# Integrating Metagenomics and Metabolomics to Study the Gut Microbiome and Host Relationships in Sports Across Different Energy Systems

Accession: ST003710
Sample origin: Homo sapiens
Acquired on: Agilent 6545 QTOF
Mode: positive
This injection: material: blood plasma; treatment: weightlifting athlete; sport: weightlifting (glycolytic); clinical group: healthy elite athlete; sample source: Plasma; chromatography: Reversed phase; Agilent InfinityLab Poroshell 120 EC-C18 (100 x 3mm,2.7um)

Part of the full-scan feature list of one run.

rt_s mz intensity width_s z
12 102.013 1.3e3 12 -
13 165.055 1.3e3 5 -
19 156.975 1.8e3 4 -
28 160.061 1.8e3 8 -
31 117.935 2.4e3 6 -
31 102.948 2.1e3 3 -
31 84.938 1.4e3 5 -
32 174.900 1.9e3 3 -
33 68.999 5.2e3 3 -
34 110.071 6.5e3 4 -
34 959.965 5.2e3 5 -
34 672.775 1.8e3 6 -
35 219.083 8.8e3 4 -
36 280.093 8.1e3 5 -
37 164.930 4.5e3 4 -
37 175.119 2.0e3 4 -
38 279.057 8.0e3 3 -
38 146.118 7.1e3 3 -
38 390.991 6.7e3 4 -
38 269.048 4.4e3 4 -
38 369.009 3.9e3 5 -
38 405.947 2.1e3 5 -
38 345.984 1.4e3 6 -
39 316.118 8.9e3 6 1
39 682.063 7.5e3 4 -
39 145.050 6.4e3 3 -
39 959.198 5.6e3 3 -
39 98.096 4.4e3 4 -
39 485.359 4.0e3 4 -
39 101.059 3.9e3 4 -
39 241.155 3.2e3 4 -
39 141.041 3.0e3 3 -
39 389.973 2.8e3 4 -
39 194.118 2.7e3 3 -
39 135.044 2.5e3 4 -
39 264.988 2.5e3 7 -
39 996.137 2.4e3 3 -
39 225.084 2.0e3 7 -
39 271.089 1.8e3 4 -
39 108.081 1.5e3 5 -
39 156.076 1.2e3 4 -
40 123.044 7.2e3 4 -
40 990.128 4.7e3 5 1
40 130.050 3.8e3 8 -
40 367.992 3.1e3 6 -
40 142.050 3.0e3 8 -
40 923.220 2.9e3 4 1
40 698.037 2.6e3 5 -
40 937.208 1.7e3 4 -
40 355.011 1.3e3 4 -
40 60.045 1.3e3 14 -
40 158.045 1.3e3 12 -
40 116.071 7.5e3 10 -
40 136.075 7.5e3 4 -
40 968.145 7.3e3 5 1
40 676.053 6.9e3 7 1
40 294.134 6.1e3 9 1
40 88.039 5.9e3 11 -
40 324.002 4.6e3 6 -
40 133.081 4.4e3 11 -
40 119.049 4.3e3 4 -
40 915.227 4.2e3 5 1
40 133.091 3.6e3 10 1
40 287.055 1.8e3 7 -
40 950.176 1.8e3 4 -
40 147.045 1.4e3 5 -
40 899.251 1.3e3 7 -
40 939.192 1.3e3 5 -
40 162.089 1.2e3 11 -
41 104.071 6.5e3 10 -
41 901.238 6.3e3 8 1
41 188.079 4.5e3 12 -
41 928.194 3.8e3 7 1
41 609.147 3.4e3 9 -
41 146.045 2.5e3 12 -
41 641.108 2.5e3 8 -
41 872.184 2.4e3 7 1
41 1005.084 2.0e3 5 1
41 607.160 2.0e3 9 1
41 133.100 2.0e3 10 -
41 636.103 1.7e3 10 1
41 271.051 1.6e3 13 -
41 115.078 1.6e3 9 -
41 383.966 1.6e3 6 -
41 342.015 1.4e3 23 -
41 136.931 1.3e3 20 -
42 247.122 7.5e3 10 -
42 187.072 7.5e3 8 -
42 134.045 5.5e3 10 -
42 983.102 4.6e3 9 -
42 129.066 3.6e3 8 -
42 97.076 2.2e3 14 -
42 300.024 1.5e3 10 -
42 100.040 1.4e3 7 -
42 760.036 1.2e3 13 -
43 235.092 6.7e3 13 -
43 98.984 6.5e3 18 -
43 189.087 3.2e3 19 -
43 289.061 2.6e3 5 -
43 203.102 2.5e3 8 -
44 349.017 2.8e3 13 1
44 662.059 2.2e3 18 -
44 111.092 1.7e3 14 -
44 231.056 1.6e3 7 -
44 647.021 1.5e3 29 1
45 691.014 2.8e3 17 -
45 984.107 2.8e3 13 1
46 640.106 2.5e3 11 -
46 143.082 2.1e3 10 -
46 229.998 1.6e3 19 -
46 113.107 1.4e3 10 -
46 115.979 1.2e3 9 -
47 85.028 8.4e3 5 -
47 133.008 7.4e3 6 -
47 114.997 6.7e3 4 -
47 145.049 5.6e3 5 -
47 243.006 5.2e3 24 -
47 111.007 3.9e3 3 -
47 141.065 2.7e3 7 -
47 258.030 2.2e3 10 -
47 130.086 1.8e3 14 -
47 171.021 1.8e3 30 -
47 788.989 1.6e3 13 -
47 139.003 1.5e3 7 -
47 70.065 1.3e3 23 -
48 241.155 6.2e3 9 -
48 262.128 1.7e3 6 -
48 344.014 1.5e3 8 -
48 383.964 1.2e3 5 -
49 109.065 8.5e3 3 -
49 107.049 8.1e3 4 -
49 103.055 8.1e3 4 -
49 182.081 7.4e3 5 -
49 527.083 6.1e3 5 -
49 108.081 5.1e3 4 -
49 112.100 4.7e3 21 -
49 137.059 4.1e3 5 -
49 365.174 2.9e3 3 -
49 174.077 2.1e3 6 -
49 161.098 1.7e3 11 -
50 819.174 2.9e3 4 1
50 117.057 2.5e3 4 -
50 135.068 1.6e3 5 -
50 640.111 1.6e3 9 -
51 99.092 2.2e3 15 -
51 90.903 1.6e3 17 -
52 692.018 3.7e3 27 1
53 154.050 6.6e3 5 -
53 108.044 5.6e3 5 -
54 276.144 7.2e3 5 -
55 110.060 2.2e3 5 -
55 174.009 2.0e3 24 -
55 257.114 2.0e3 6 -
56 477.104 8.2e3 6 1
56 86.096 2.0e3 8 -
56 346.046 1.7e3 12 -
56 608.199 1.7e3 4 -
56 769.194 1.4e3 9 1
56 199.017 1.4e3 17 -
57 317.115 2.4e3 5 -
57 140.951 1.3e3 6 -
58 85.029 2.0e3 8 -
59 144.102 2.8e3 6 -
59 286.128 1.3e3 5 -
60 159.065 2.0e3 6 -
61 128.951 1.2e3 15 -
62 262.166 6.5e3 5 1
62 302.038 1.5e3 8 -
62 193.930 1.3e3 6 -
63 166.072 1.6e3 6 -
63 98.097 1.3e3 6 -
64 113.964 3.1e3 10 -
64 129.013 1.7e3 5 -
64 147.023 1.3e3 5 -
65 157.007 2.5e3 9 -
67 75.946 2.5e3 16 -
68 99.958 1.3e3 31 -
69 151.061 3.9e3 7 -
70 294.156 1.7e3 6 -
70 110.035 1.3e3 5 -
72 161.077 1.3e3 16 -
73 331.053 1.5e3 31 -
75 88.932 7.5e3 89 -
76 132.077 5.4e3 20 -
76 117.935 1.9e3 6 -
76 367.150 1.5e3 7 -
77 97.008 1.7e3 12 -
77 121.072 1.2e3 15 -
79 240.102 2.3e3 6 -
79 158.963 1.6e3 33 -
79 97.076 1.4e3 18 -
80 146.060 4.6e3 6 -
80 72.946 2.6e3 42 -
81 136.076 3.3e3 5 -
81 120.044 3.3e3 6 -
81 112.051 2.6e3 7 -
81 174.055 1.9e3 5 -
82 121.105 5.0e3 6 -
82 101.038 1.4e3 5 -
83 131.049 7.3e3 7 1
83 105.070 5.5e3 6 1
83 121.065 5.0e3 7 -
83 104.077 2.9e3 5 -
83 79.054 2.7e3 5 -
83 104.069 2.6e3 7 -
83 117.057 1.5e3 7 -
83 512.091 1.4e3 4 -
84 102.046 8.8e3 6 -
84 511.089 2.5e3 6 -
84 149.060 2.2e3 6 -
84 385.085 1.8e3 5 -
84 104.086 1.6e3 5 -
85 119.088 1.8e3 11 -
88 156.975 1.2e3 12 -
92 87.925 1.5e3 8 -
93 75.945 2.6e3 11 -
93 114.066 1.8e3 18 -
94 224.128 5.0e3 200 -
95 97.076 1.3e3 8 -
96 170.914 2.5e3 13 -
99 97.953 1.4e3 7 -
100 160.096 2.8e3 10 -
100 79.006 1.2e3 99 -
101 138.066 7.8e3 6 -
101 163.061 2.1e3 7 -
101 290.160 1.9e3 10 -
101 220.119 1.2e3 6 -
102 692.012 1.3e3 9 -
103 110.071 1.6e3 9 -
103 137.082 1.2e3 7 -
104 105.935 4.5e3 61 -
105 199.017 1.3e3 6 -
106 60.987 7.0e3 183 -
106 384.115 2.2e3 8 -
107 180.088 4.0e3 8 -
107 77.039 1.9e3 8 -
108 252.073 1.3e3 8 -
109 194.118 4.1e3 157 -
110 106.942 2.8e3 39 -
110 96.937 1.2e3 24 -
111 132.078 2.2e3 11 -
111 173.081 1.8e3 6 -
115 110.060 1.8e3 5 -
115 77.941 1.5e3 8 -
116 73.945 6.0e3 63 -
119 98.060 2.8e3 8 -
121 235.094 1.3e3 11 -
122 160.074 2.8e3 15 -
122 222.113 1.9e3 15 -
124 106.992 3.1e3 45 -
126 75.974 1.5e3 11 -
129 88.951 1.5e3 26 -
129 132.077 1.3e3 16 -
130 118.942 1.3e3 29 -
131 195.113 5.7e3 5 -
131 122.054 1.3e3 13 -
131 161.039 1.2e3 3 -
133 102.091 2.0e3 4 -
133 87.925 1.7e3 13 -
133 165.055 1.5e3 8 -
134 100.956 1.4e3 5 -
135 103.054 1.3e3 7 -
136 156.975 1.5e3 11 -
140 124.051 5.4e3 5 -
141 181.072 8.3e3 6 -
141 184.076 1.4e3 5 -
142 117.935 1.4e3 25 -
144 353.266 1.2e3 31 -
147 116.050 6.2e3 5 -
147 81.938 4.4e3 59 -
147 550.099 2.8e3 6 1
147 91.055 1.7e3 6 -
147 77.941 1.3e3 9 -
148 103.054 5.7e3 6 1
148 189.100 5.5e3 4 -
148 127.055 5.2e3 5 -
148 463.106 5.0e3 4 -
148 105.070 4.2e3 4 -
148 409.188 3.1e3 5 1
148 147.077 3.0e3 7 -
148 147.087 2.8e3 4 -
148 158.084 2.5e3 5 -
148 637.235 2.2e3 4 -
148 128.050 2.2e3 5 -
148 145.108 2.0e3 5 -
148 754.190 2.0e3 4 -
148 157.076 1.9e3 8 -
148 128.060 1.7e3 5 -
148 227.079 1.5e3 6 -
148 147.097 1.5e3 4 -
148 102.047 1.4e3 5 -
148 104.050 1.3e3 5 -
148 106.065 1.2e3 7 -
149 77.039 2.8e3 9 -
149 140.049 2.3e3 6 -
150 70.942 2.5e3 21 -
154 67.998 1.5e3 6 -
154 73.938 1.2e3 20 -
156 222.113 1.5e3 33 -
157 959.965 1.5e3 15 1
158 102.013 1.5e3 9 -
159 90.948 8.9e3 275 -
159 85.945 2.6e3 11 -
161 71.930 4.8e3 64 -
161 72.946 2.5e3 190 -
161 89.940 2.3e3 41 -
162 132.045 3.0e3 4 -
162 485.359 1.7e3 19 -
164 71.940 3.3e3 24 -
165 117.935 1.8e3 17 -
166 160.085 1.5e3 42 -
167 294.101 1.3e3 16 -
167 157.044 1.2e3 5 -
168 102.092 3.3e3 19 -
170 244.154 3.5e3 4 -
171 123.117 1.6e3 6 -
173 77.039 1.9e3 7 -
174 134.060 3.1e3 5 1
174 132.045 2.2e3 6 -
174 133.052 2.0e3 6 -
174 77.941 1.3e3 16 -
175 347.015 1.3e3 26 -
177 146.060 7.8e3 5 -
177 118.065 6.0e3 5 -
177 144.081 5.3e3 4 -
177 247.143 3.6e3 3 -
177 143.073 2.1e3 4 -
177 147.063 1.7e3 4 -
177 170.060 1.5e3 3 -
177 73.938 1.2e3 10 -
178 160.074 1.7e3 21 -
178 115.055 1.4e3 8 -
182 197.128 5.3e3 5 -
182 120.081 1.4e3 10 -
183 97.953 1.9e3 11 -
183 58.998 1.3e3 13 -
184 119.089 1.7e3 11 -
188 72.961 1.2e3 407 -
189 79.006 1.3e3 50 -
189 206.917 1.2e3 5 -
190 138.066 8.8e3 4 -
190 128.951 1.6e3 7 -
193 95.049 2.1e3 5 -
193 302.196 1.3e3 14 -
194 105.033 8.7e3 4 -
194 77.039 7.3e3 4 -
194 187.097 2.9e3 7 -
194 105.045 2.3e3 4 -
194 123.117 2.2e3 9 -
196 202.108 3.5e3 9 -
196 293.191 1.7e3 9 -
196 353.267 1.2e3 8 -
197 118.098 1.3e3 72 -
198 102.091 4.4e3 9 -
200 265.118 4.3e3 4 -
200 303.074 4.0e3 4 -
200 136.076 3.0e3 5 -
200 147.077 2.3e3 4 -
200 102.055 1.4e3 8 -
201 84.045 2.0e3 4 -
205 93.984 1.9e3 41 -
207 99.958 1.9e3 13 -
208 174.185 1.7e3 28 -
209 75.974 1.5e3 4 -
215 165.055 1.4e3 14 -
217 114.091 1.3e3 5 -
218 222.113 1.7e3 8 -
219 388.253 1.3e3 7 -
219 148.040 1.2e3 5 -
220 371.228 2.0e3 7 -
220 340.260 1.4e3 19 -
221 280.154 8.2e3 4 -
222 87.925 1.5e3 12 -
226 55.935 3.1e3 48 -
227 97.008 1.9e3 12 -
228 924.015 3.8e3 383 -
228 346.010 2.2e3 8 -
229 599.390 2.7e3 5 1
231 102.091 2.3e3 8 -
232 107.049 2.6e3 10 -
233 173.108 1.4e3 16 -
235 432.280 4.6e3 4 -
235 415.255 2.4e3 4 1
236 119.090 1.5e3 7 -
237 119.060 2.9e3 4 -
241 102.013 1.7e3 6 -
242 118.942 1.4e3 11 -
242 67.998 1.3e3 10 -
244 130.065 2.6e3 4 -
247 476.306 4.7e3 5 -
249 102.091 1.4e3 4 -
251 350.209 1.9e3 5 2
252 699.406 4.7e3 7 1
254 453.344 7.3e3 5 1
257 117.935 1.3e3 8 -
258 416.249 1.2e3 4 -
259 520.333 6.3e3 3 1
259 959.964 1.2e3 30 -
262 99.959 1.4e3 52 -
264 70.942 2.8e3 9 -
